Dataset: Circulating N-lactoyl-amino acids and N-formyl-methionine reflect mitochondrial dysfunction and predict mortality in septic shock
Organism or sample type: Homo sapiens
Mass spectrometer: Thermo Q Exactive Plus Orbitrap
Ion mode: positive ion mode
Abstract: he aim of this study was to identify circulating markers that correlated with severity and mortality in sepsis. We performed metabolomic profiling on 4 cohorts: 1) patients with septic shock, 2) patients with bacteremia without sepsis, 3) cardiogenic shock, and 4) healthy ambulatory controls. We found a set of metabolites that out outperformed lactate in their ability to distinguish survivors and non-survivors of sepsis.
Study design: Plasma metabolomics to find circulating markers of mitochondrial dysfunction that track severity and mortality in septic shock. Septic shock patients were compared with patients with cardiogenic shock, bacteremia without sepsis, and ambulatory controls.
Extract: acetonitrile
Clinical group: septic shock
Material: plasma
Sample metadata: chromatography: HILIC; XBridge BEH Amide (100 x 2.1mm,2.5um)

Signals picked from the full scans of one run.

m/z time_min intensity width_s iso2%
169.122 1.47 1.5e5 8 -
93.021 1.47 1.1e5 7 -
167.107 1.47 9.1e4 6 -
185.154 1.47 8.2e4 7 -
818.604 1.49 1.0e6 6 -
790.573 1.49 6.2e5 6 -
140.107 1.49 5.4e5 6 -
321.190 1.49 5.0e5 6 -
90.064 1.49 5.0e5 5 -
338.217 1.49 4.8e5 5 -
830.567 1.49 4.6e5 6 -
227.164 1.49 3.9e5 6 -
198.128 1.49 2.7e5 5 -
478.262 1.49 2.7e5 5 -
816.588 1.49 2.5e5 5 -
98.984 1.49 2.4e5 6 -
858.599 1.49 2.3e5 7 -
155.143 1.49 2.1e5 5 -
209.153 1.49 1.6e5 6 -
213.146 1.49 1.2e5 5 -
301.118 1.49 1.1e5 5 -
255.113 1.49 9.5e4 6 -
820.620 1.50 1.2e6 7 -
87.398 1.50 1.2e6 3 -
89.841 1.50 1.0e6 5 -
149.117 1.50 8.6e5 7 -
89.728 1.50 8.2e5 5 -
84.507 1.50 7.4e5 3 -
822.634 1.50 6.9e5 9 -
804.552 1.50 6.2e5 6 -
89.952 1.50 4.6e5 5 -
820.583 1.50 4.0e5 6 -
205.097 1.50 3.9e5 7 -
88.288 1.50 3.5e5 6 -
325.248 1.50 3.5e5 6 -
848.651 1.50 3.4e5 7 -
251.185 1.50 2.7e5 7 -
822.597 1.50 2.3e5 6 -
764.557 1.50 2.2e5 8 -
117.091 1.50 1.9e5 19 -
876.681 1.50 1.8e5 12 -
850.668 1.50 1.8e5 10 -
840.622 1.50 1.7e5 6 -
778.572 1.50 1.4e5 7 -
92.955 1.50 1.2e5 6 -
792.552 1.52 5.0e5 7 -
750.542 1.52 4.2e5 6 -
748.526 1.52 2.8e5 7 -
752.558 1.52 2.4e5 6 -
800.613 1.52 2.3e5 8 -
724.526 1.52 2.2e5 7 -
178.035 1.52 1.8e5 5 -
134.063 1.52 1.8e5 6 -
86.726 1.52 1.8e5 6 -
98.047 1.52 1.5e5 5 -
195.639 1.52 1.4e5 6 -
286.238 1.52 1.2e5 5 -
742.573 1.54 1.1e6 8 -
764.521 1.54 8.7e5 6 -
87.286 1.54 7.6e5 6 -
394.222 1.54 6.5e5 7 -
772.619 1.54 5.5e5 10 -
767.541 1.54 3.5e5 6 -
86.096 1.54 3.5e5 10 -
754.538 1.54 3.4e5 6 -
211.144 1.54 2.7e5 9 -
432.202 1.54 1.9e5 7 -
790.538 1.54 1.1e5 5 -
125.000 1.56 8.0e5 9 -
126.091 1.56 7.1e5 6 -
740.522 1.56 6.5e5 6 -
98.984 1.56 5.5e5 9 -
816.620 1.56 4.4e5 10 -
84.060 1.56 3.2e5 7 -
492.102 1.56 3.0e5 5 -
189.639 1.56 3.0e5 8 -
184.068 1.56 3.0e5 8 -
824.650 1.56 2.8e5 9 -
140.011 1.56 1.6e5 10 -
716.558 1.56 1.5e5 6 -
844.653 1.56 1.2e5 18 -
796.524 1.56 1.2e5 8 -
189.890 1.56 1.2e5 7 -
90.289 1.56 1.1e5 6 -
85.841 1.56 8.9e4 5 -
746.604 1.58 1.1e6 9 -
774.598 1.58 9.8e5 9 -
716.522 1.58 8.8e5 7 -
349.237 1.58 5.1e5 9 -
718.573 1.58 4.8e5 8 -
84.730 1.58 4.5e5 8 -
81.393 1.58 4.5e5 7 -
742.537 1.58 3.8e5 8 -
130.065 1.58 3.5e5 7 -
177.112 1.58 3.2e5 5 -
169.133 1.58 3.0e5 6 -
87.622 1.58 3.0e5 8 -
81.617 1.58 2.5e5 8 -
704.522 1.58 2.3e5 6 -
81.504 1.58 1.9e5 5 -
90.091 1.58 1.5e5 13 -
196.144 1.58 1.3e5 7 -
209.128 1.58 1.1e5 19 -
706.537 1.60 1.2e6 7 -
718.537 1.60 6.0e5 7 -
193.143 1.60 5.2e5 5 -
159.101 1.60 4.7e5 5 -
212.128 1.60 4.0e5 5 -
720.551 1.60 3.1e5 7 -
194.138 1.60 2.9e5 6 -
720.587 1.60 2.6e5 8 -
161.096 1.60 2.4e5 9 -
197.128 1.60 2.3e5 7 -
143.107 1.60 1.9e5 6 -
72.081 1.60 1.8e5 79 -
315.253 1.60 1.6e5 12 -
196.084 1.60 1.2e5 5 -
170.056 1.60 1.1e5 20 -
87.734 1.60 1.1e5 12 -
633.994 1.62 1.2e6 5 -
329.232 1.62 1.0e6 6 -
581.292 1.62 9.6e5 6 -
776.578 1.62 9.0e5 5 -
218.121 1.62 7.9e5 6 -
146.063 1.62 7.1e5 5 -
605.333 1.62 7.0e5 7 -
501.335 1.62 5.3e5 5 -
454.389 1.62 4.6e5 3 -
368.425 1.62 4.6e5 6 -
521.420 1.62 4.5e5 6 -
798.565 1.62 4.5e5 5 -
727.574 1.62 4.3e5 5 -
414.300 1.62 4.1e5 9 -
549.343 1.62 3.8e5 5 -
496.384 1.62 3.7e5 5 -
256.300 1.62 3.7e5 6 -
453.186 1.62 3.6e5 3 -
313.237 1.62 3.5e5 6 -
406.186 1.62 3.3e5 5 -
237.148 1.62 3.2e5 5 -
498.363 1.62 3.2e5 5 -
603.317 1.62 3.0e5 8 -
431.204 1.62 2.9e5 3 -
483.324 1.62 2.8e5 5 -
540.410 1.62 2.8e5 5 -
539.430 1.62 2.7e5 6 -
300.076 1.62 2.7e5 7 -
604.322 1.62 2.4e5 8 -
631.978 1.62 2.3e5 5 -
615.244 1.62 2.3e5 9 -
452.373 1.62 2.2e5 5 -
452.358 1.62 2.2e5 3 -
484.309 1.62 2.1e5 5 -
311.221 1.62 2.0e5 8 -
251.200 1.62 2.0e5 6 -
647.234 1.62 1.9e5 5 -
512.379 1.62 1.7e5 5 -
519.404 1.62 1.7e5 6 -
508.098 1.62 1.6e5 7 -
125.096 1.62 1.5e5 7 -
300.290 1.62 1.5e5 5 -
253.143 1.62 1.4e5 6 -
556.456 1.62 1.4e5 5 -
221.153 1.62 1.4e5 18 -
435.310 1.62 1.3e5 6 -
554.441 1.62 9.9e4 9 -
511.399 1.62 9.7e4 8 -
396.310 1.64 1.2e6 6 -
689.558 1.64 8.3e5 6 -
904.589 1.64 7.0e5 5 -
627.534 1.64 6.8e5 5 -
673.527 1.64 6.3e5 5 -
785.648 1.64 6.3e5 6 20
472.217 1.64 6.2e5 5 -
809.650 1.64 6.2e5 6 -
428.279 1.64 5.6e5 6 -
422.326 1.64 5.3e5 5 -
77.949 1.64 4.1e5 5 -
757.621 1.64 3.5e5 6 -
252.053 1.64 3.3e5 8 -
305.186 1.64 3.3e5 6 -
636.010 1.64 2.8e5 6 -
456.368 1.64 2.6e5 5 -
454.337 1.64 2.5e5 5 -
887.563 1.64 2.5e5 5 -
799.668 1.64 2.3e5 6 -
230.248 1.64 2.3e5 5 -
818.636 1.64 2.3e5 12 -
78.285 1.64 2.0e5 5 -
384.310 1.64 2.0e5 5 -
225.185 1.64 2.0e5 8 -
880.589 1.64 1.9e5 3 -
556.404 1.64 1.8e5 5 -
167.107 1.64 1.6e5 8 -
537.414 1.64 1.4e5 6 -
255.159 1.64 1.1e5 18 -
587.286 1.66 6.1e5 9 -
394.295 1.66 4.9e5 6 -
199.108 1.66 2.7e5 9 -
499.320 1.66 1.2e5 6 -
611.283 1.66 8.0e4 5 -
182.081 1.68 1.1e6 13 -
303.170 1.68 1.1e6 7 -
164.070 1.68 9.6e5 13 -
156.102 1.68 6.1e5 13 -
157.083 1.68 3.0e5 9 -
330.246 1.68 2.7e5 6 -
322.176 1.68 2.4e5 8 -
136.076 1.68 2.0e5 15 -
647.354 1.68 1.4e5 5 -
193.122 1.68 8.7e4 6 -
211.133 1.68 7.6e4 16 -
285.123 1.70 1.1e6 25 -
287.139 1.70 5.0e5 38 -
358.295 1.70 4.2e5 6 -
392.278 1.70 4.1e5 6 -
179.128 1.70 3.8e5 13 -
305.149 1.70 1.6e5 10 -
480.344 1.70 1.5e5 5 -
301.154 1.70 1.4e5 20 -
166.050 1.70 8.8e4 10 -
470.384 1.70 6.4e4 8 -
544.339 1.72 9.9e5 6 -
568.339 1.72 2.8e5 6 -
328.230 1.72 2.6e5 5 -
547.327 1.72 2.0e5 5 -
479.275 1.72 1.8e5 5 -
302.150 1.72 1.8e5 34 -
447.310 1.72 1.7e5 9 -
512.267 1.72 1.5e5 5 -
546.354 1.72 1.5e5 5 -
363.203 1.72 1.1e5 10 -
301.096 1.72 6.5e4 10 -
366.263 1.74 4.5e5 6 -
356.279 1.74 4.1e5 6 -
874.784 1.74 3.3e5 37 -
442.352 1.74 3.1e5 5 -
300.134 1.74 2.9e5 50 -
872.769 1.74 2.1e5 26 -
510.355 1.74 1.7e5 5 -
898.784 1.74 1.6e5 23 -
319.165 1.74 1.5e5 26 -
900.800 1.74 1.5e5 37 -
743.291 1.74 1.3e5 5 -
389.268 1.74 1.2e5 5 -
598.265 1.74 1.1e5 6 -
896.769 1.74 9.7e4 17 -
438.297 1.74 9.5e4 6 -
848.768 1.74 9.5e4 26 -
302.215 1.76 5.1e5 5 -
526.292 1.76 2.5e5 6 -
184.060 1.76 2.4e5 11 -
508.376 1.76 1.3e5 5 -
132.102 1.76 1.2e5 13 -
144.982 1.76 1.0e5 24 -
482.323 1.78 5.7e5 7 -
201.044 1.78 2.9e5 11 -
502.292 1.78 1.8e5 7 -
112.076 1.78 1.1e5 13 -
440.336 1.78 9.7e4 7 -
480.308 1.80 3.6e5 7 -
494.324 1.80 2.1e5 8 -
482.360 1.80 1.3e5 5 -
100.071 1.80 1.2e5 6 -
139.086 1.82 1.1e6 24 -
214.144 1.82 6.3e5 14 -
195.113 1.82 3.4e5 12 -
158.117 1.82 2.7e5 17 -
218.092 1.82 2.4e5 16 -
154.086 1.82 1.8e5 13 -
111.055 1.82 1.5e5 17 -
141.102 1.82 1.3e5 16 -
102.055 1.82 1.2e5 11 -
416.336 1.82 1.1e5 5 -
192.105 1.82 1.0e5 10 -
379.211 1.82 8.6e4 11 -
319.003 1.82 8.3e4 14 -
172.097 1.82 7.0e4 39 -
145.076 1.82 6.9e4 7 -
636.009 1.82 6.7e4 5 -
542.389 1.82 6.7e4 5 -
400.342 1.84 1.2e6 6 -
591.317 1.84 8.6e5 18 8
144.102 1.84 6.2e5 10 -
675.543 1.84 5.5e5 7 -
115.050 1.84 2.9e5 10 -
904.590 1.84 2.6e5 6 -
177.102 1.84 2.3e5 12 -
689.558 1.84 2.3e5 8 -
478.292 1.84 2.3e5 6 -
627.533 1.84 2.2e5 7 -
422.326 1.84 1.5e5 7 -
673.527 1.84 1.4e5 6 -
169.097 1.84 1.4e5 11 -
649.370 1.84 1.0e5 14 -
288.142 1.84 9.0e4 34 -
77.949 1.84 7.6e4 6 -
358.277 1.84 7.4e4 6 -
482.293 1.86 1.2e6 13 -
465.286 1.86 8.0e5 13 -
398.326 1.86 7.8e5 7 -
86.060 1.86 6.7e5 10 -
396.310 1.86 3.5e5 10 -
454.292 1.86 2.7e5 7 -
339.201 1.86 1.9e5 16 -
149.071 1.86 1.8e5 10 -
146.060 1.86 1.3e5 14 -
97.040 1.86 1.2e5 25 -
563.199 1.86 8.0e4 10 -
466.278 1.86 7.6e4 10 -
887.563 1.86 7.1e4 5 -
181.072 1.88 1.2e6 16 -
372.310 1.88 6.5e5 11 -
522.286 1.88 3.6e5 17 -
213.098 1.88 2.1e5 13 -
199.144 1.88 2.1e5 8 -
225.999 1.88 2.0e5 18 -
647.354 1.88 1.6e5 14 -
161.071 1.88 1.2e5 10 -
538.259 1.88 9.5e4 15 -
141.066 1.88 8.5e4 12 -
356.262 1.88 7.1e4 6 -
332.262 1.88 6.5e4 6 -
370.295 1.90 1.1e6 13 -
116.071 1.90 4.9e5 11 -
129.066 1.90 4.0e5 10 -
198.033 1.90 2.9e5 12 -
87.055 1.90 2.3e5 12 -
361.183 1.90 2.3e5 13 -
183.113 1.90 1.7e5 15 -
330.246 1.90 1.6e5 17 -
394.295 1.90 1.6e5 11 -
125.004 1.90 1.4e5 13 -
259.190 1.90 1.4e5 27 -
611.283 1.90 1.2e5 18 -
192.159 1.90 1.2e5 12 -
174.112 1.90 1.1e5 36 -
140.090 1.90 9.8e4 21 -
115.087 1.90 7.7e4 19 -
153.128 1.90 7.1e4 40 -
246.068 1.92 7.3e5 12 -
267.052 1.92 5.6e5 11 -
227.059 1.92 4.2e5 12 -
303.123 1.92 2.7e5 12 -
369.283 1.92 2.5e5 21 -
349.139 1.92 2.1e5 25 -
70.029 1.92 1.3e5 13 -
148.097 1.92 1.0e5 9 -
277.201 1.92 9.6e4 15 -
511.115 1.92 8.7e4 7 -
76.022 1.92 7.1e4 8 -
167.039 1.92 6.9e4 11 -
245.053 1.94 1.7e5 11 -
321.227 1.94 1.2e5 24 -
283.026 1.94 1.0e5 11 -
188.092 1.94 8.0e4 17 -
244.943 1.94 7.1e4 8 -
190.089 1.96 6.9e5 12 -
382.279 1.96 1.3e5 20 -
902.814 1.96 1.1e5 39 -
321.130 1.96 9.5e4 9 -
177.112 1.96 9.4e4 12 -
188.128 1.96 7.5e4 11 -
158.060 1.96 7.0e4 36 -
132.044 1.96 6.7e4 13 -
256.175 1.98 1.1e6 12 -
175.086 1.98 8.4e5 13 -
124.076 1.98 3.2e5 33 -
142.086 1.98 1.9e5 19 -
181.097 1.98 1.8e5 13 -
876.798 1.98 1.7e5 43 -
371.227 1.98 1.5e5 14 -
523.289 1.98 1.2e5 15 -
178.089 1.98 1.2e5 12 -
458.326 1.98 9.6e4 28 -
138.091 1.98 8.9e4 27 -
277.105 1.98 8.4e4 11 -
185.116 1.98 7.6e4 13 -
180.102 2.00 9.4e5 21 -
476.306 2.00 7.2e5 15 -
327.201 2.00 6.9e5 13 -
305.157 2.00 3.1e5 12 -
298.097 2.00 2.8e5 14 -
426.306 2.00 2.1e5 30 -
261.131 2.00 1.9e5 13 -
212.149 2.00 1.5e5 9 -
365.157 2.00 1.4e5 12 -
162.091 2.00 1.4e5 13 -
217.104 2.00 1.2e5 14 -
393.209 2.00 1.0e5 14 -
409.183 2.00 7.4e4 11 -
143.081 2.02 7.1e5 12 -
349.183 2.02 2.4e5 13 -
564.358 2.02 2.0e5 19 -
133.086 2.02 1.8e5 13 -
89.059 2.02 1.8e5 13 -
258.065 2.02 1.1e5 13 -
197.153 2.02 8.3e4 26 -
165.066 2.04 4.1e5 12 -
185.122 2.04 3.0e5 12 -
